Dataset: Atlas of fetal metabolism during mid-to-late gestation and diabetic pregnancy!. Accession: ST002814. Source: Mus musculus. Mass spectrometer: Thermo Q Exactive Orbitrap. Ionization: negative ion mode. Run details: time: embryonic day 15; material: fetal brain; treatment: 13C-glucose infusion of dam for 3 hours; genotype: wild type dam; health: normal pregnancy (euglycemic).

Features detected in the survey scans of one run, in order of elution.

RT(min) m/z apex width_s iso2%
13.52 471.084 3.8e4 20 -
13.52 136.960 3.2e4 229 -
13.52 184.933 2.2e4 85 -
13.52 286.011 2.2e4 246 -
13.52 493.067 1.5e4 14 -
13.52 328.056 1.0e4 156 -
13.57 94.991 1.8e5 14 -
13.57 209.100 1.0e5 24 -
13.57 136.948 3.3e4 261 -
13.57 249.093 2.5e4 28 -
13.57 293.083 1.9e4 28 -
13.57 315.064 1.6e4 28 -
13.57 285.095 1.5e4 28 -
13.57 227.098 1.5e4 24 -
13.57 276.930 1.5e4 159 -
13.57 398.205 1.2e4 24 -
13.57 333.062 1.0e4 17 -
13.57 329.059 1.0e4 28 -
13.57 310.900 9.8e3 31 -
13.63 307.077 2.3e4 34 -
13.63 307.993 1.2e4 237 -
13.63 267.091 1.2e4 24 -
13.63 282.904 1.1e4 185 -
13.63 243.076 1.0e4 21 -
13.69 158.942 6.0e4 302 -
13.69 182.946 2.1e4 28 -
13.69 236.920 1.0e4 195 -
13.69 233.922 9.5e3 93 -
13.74 118.950 4.8e4 284 -
13.74 176.940 4.1e4 295 -
13.74 182.938 2.4e4 28 -
13.74 258.919 2.0e4 208 -
13.74 196.927 1.6e4 202 -
13.74 180.950 1.4e4 257 -
13.80 182.987 6.1e4 76 -
13.80 182.942 1.5e4 32 -
13.80 208.933 1.2e4 125 -
13.80 234.871 9.1e3 42 -
13.86 300.852 2.6e4 31 -
13.86 358.848 2.6e4 25 -
13.86 471.959 1.7e4 25 -
13.86 240.894 1.6e4 25 -
13.86 378.841 1.5e4 25 -
13.86 276.846 1.4e4 25 -
13.86 340.844 1.3e4 14 -
13.86 402.811 1.1e4 17 -
13.92 260.872 1.8e5 25 -
13.92 118.940 9.5e4 28 -
13.92 282.854 6.0e4 25 -
13.92 322.846 2.1e4 28 -
13.92 380.830 1.8e4 21 -
13.92 138.930 1.6e4 28 -
13.92 280.859 1.4e4 28 -
13.92 278.870 1.3e4 28 -
13.92 406.815 1.2e4 21 -
13.92 388.817 1.1e4 25 -
13.92 146.919 1.1e4 24 -
13.92 316.829 1.1e4 17 -
13.92 298.828 1.1e4 14 -
13.92 493.941 1.0e4 14 -
13.92 273.889 9.6e3 76 -
13.92 155.069 9.4e3 298 -
13.98 240.888 1.0e4 268 -
14.03 192.918 2.1e4 274 -
14.03 152.925 2.0e4 250 -
14.03 240.869 1.4e4 113 -
14.03 216.926 1.3e4 123 -
14.09 297.151 1.5e4 328 -
14.09 174.916 1.3e4 281 -
14.15 184.985 1.9e4 76 -
14.15 220.934 1.8e4 298 -
14.21 358.836 3.7e4 46 -
14.21 182.944 1.7e4 53 -
14.21 402.799 1.2e4 25 -
14.21 186.902 1.2e4 28 -
14.27 158.923 1.5e5 28 -
14.27 340.838 1.3e5 25 -
14.27 362.820 4.4e4 21 -
14.27 178.913 4.0e4 25 -
14.27 380.817 2.2e4 32 -
14.27 384.802 1.9e4 25 -
14.27 438.814 1.7e4 18 -
14.27 184.936 1.7e4 97 -
14.27 258.890 1.4e4 282 -
14.27 320.860 1.3e4 25 -
14.27 218.897 1.1e4 49 -
14.27 360.824 1.0e4 21 -
14.27 460.796 9.9e3 21 -
14.32 124.005 4.2e4 21 -
14.32 182.896 2.9e4 39 -
14.32 123.945 2.5e4 18 -
14.32 183.028 2.4e4 42 -
14.32 551.925 1.3e4 21 -
14.32 229.888 1.2e4 21 -
14.32 116.078 1.1e4 311 -
14.50 182.930 2.8e4 49 -
14.50 242.912 1.1e4 268 -
14.50 166.076 1.1e4 311 -
14.56 158.974 2.8e4 295 -
14.68 184.936 1.4e4 39 -
14.74 199.096 1.1e4 328 -
14.80 209.891 2.6e4 28 -
14.80 198.907 1.9e4 25 -
14.80 356.865 1.0e4 223 -
14.86 398.822 7.1e4 28 -
14.86 280.904 2.2e4 282 -
14.86 420.803 1.3e4 28 -
14.86 420.792 1.2e4 21 -
14.86 438.801 1.1e4 25 -
14.86 240.142 1.0e4 311 -
14.91 406.900 7.0e4 237 -
14.91 408.888 9.4e3 193 -
14.97 182.946 1.9e4 35 -
14.97 106.039 1.7e4 18 -
15.04 268.070 3.2e4 261 -
15.04 184.932 2.3e4 92 -
15.15 172.915 1.3e4 265 -
15.21 182.955 5.6e4 168 -
15.21 416.831 9.7e3 196 -
15.27 169.085 1.6e4 483 -
15.33 182.937 4.7e4 28 -
15.38 250.035 7.1e4 312 -
15.38 215.045 1.4e4 308 -
15.38 478.788 1.0e4 21 -
15.38 430.870 9.9e3 227 -
15.44 132.982 2.6e4 261 -
15.44 152.969 1.1e4 261 -
15.50 206.045 8.8e4 315 -
15.50 182.951 2.1e4 123 -
15.50 156.938 1.2e4 254 -
15.50 266.009 1.1e4 241 -
15.56 123.945 5.5e4 14 -
15.56 184.952 1.8e4 232 -
15.56 184.952 1.5e4 35 -
15.56 76.990 1.4e4 318 -
15.56 377.140 9.0e3 244 -
15.62 105.934 3.5e4 49 -
15.68 165.941 1.2e4 292 -
15.68 284.047 9.4e3 258 -
15.74 237.090 1.4e4 318 -
15.74 75.993 1.1e4 311 -
15.80 184.985 2.2e4 46 -
15.80 414.842 1.7e4 203 -
15.85 166.029 1.1e4 492 -
15.91 140.964 1.3e5 295 -
15.91 392.861 2.1e4 192 -
15.91 212.949 2.0e4 167 -
15.91 172.975 2.0e4 265 -
15.91 290.015 1.8e4 272 -
15.91 94.969 1.4e4 102 -
15.96 194.938 1.8e4 258 -
16.03 182.977 2.6e4 24 -
16.09 198.948 1.3e4 206 -
16.09 221.116 9.0e3 288 -
16.14 182.948 2.0e4 35 -
16.14 330.920 1.5e4 164 -
16.14 174.939 9.2e3 161 -
16.20 184.988 2.2e4 97 -
16.20 182.981 1.4e4 45 -
16.26 182.990 5.8e4 28 -
16.26 182.937 4.5e4 28 -
16.26 329.922 2.4e4 203 -
16.26 142.961 2.2e4 285 -
16.26 372.874 1.8e4 168 -
16.26 234.931 1.6e4 209 -
16.26 234.924 1.2e4 213 -
16.26 348.859 1.0e4 123 -
16.32 156.941 1.3e5 299 -
16.32 184.935 2.0e4 69 -
16.32 188.953 1.8e4 255 -
16.32 305.992 1.3e4 265 -
16.32 350.892 1.0e4 182 -
16.32 388.851 1.0e4 185 -
16.38 314.884 7.0e4 216 -
16.38 407.899 1.6e4 217 -
16.38 174.973 1.0e4 254 -
16.43 251.946 2.4e4 199 -
16.43 184.936 1.5e4 86 -
16.49 250.946 2.2e5 199 -
16.49 270.891 1.1e4 164 -
16.49 330.007 9.3e3 248 -
16.55 328.923 1.6e5 210 -
16.55 148.960 2.7e4 258 -
16.55 292.915 1.5e4 122 -
16.55 288.069 1.5e4 174 -
16.55 272.915 1.3e4 165 -
16.60 232.948 1.8e4 122 -
16.60 276.924 1.3e4 154 -
16.60 182.945 1.3e4 21 -
16.60 370.890 1.0e4 146 -
16.66 332.894 3.3e4 192 -
16.66 315.883 1.5e4 150 -
16.72 312.908 1.3e4 164 -
16.78 141.964 1.6e4 288 -
16.78 320.889 1.1e4 174 -
16.78 256.914 9.6e3 199 -
16.84 254.917 1.3e5 234 -
16.84 328.886 1.2e4 167 -
16.84 447.993 1.1e4 188 -
16.95 216.914 1.2e4 289 -
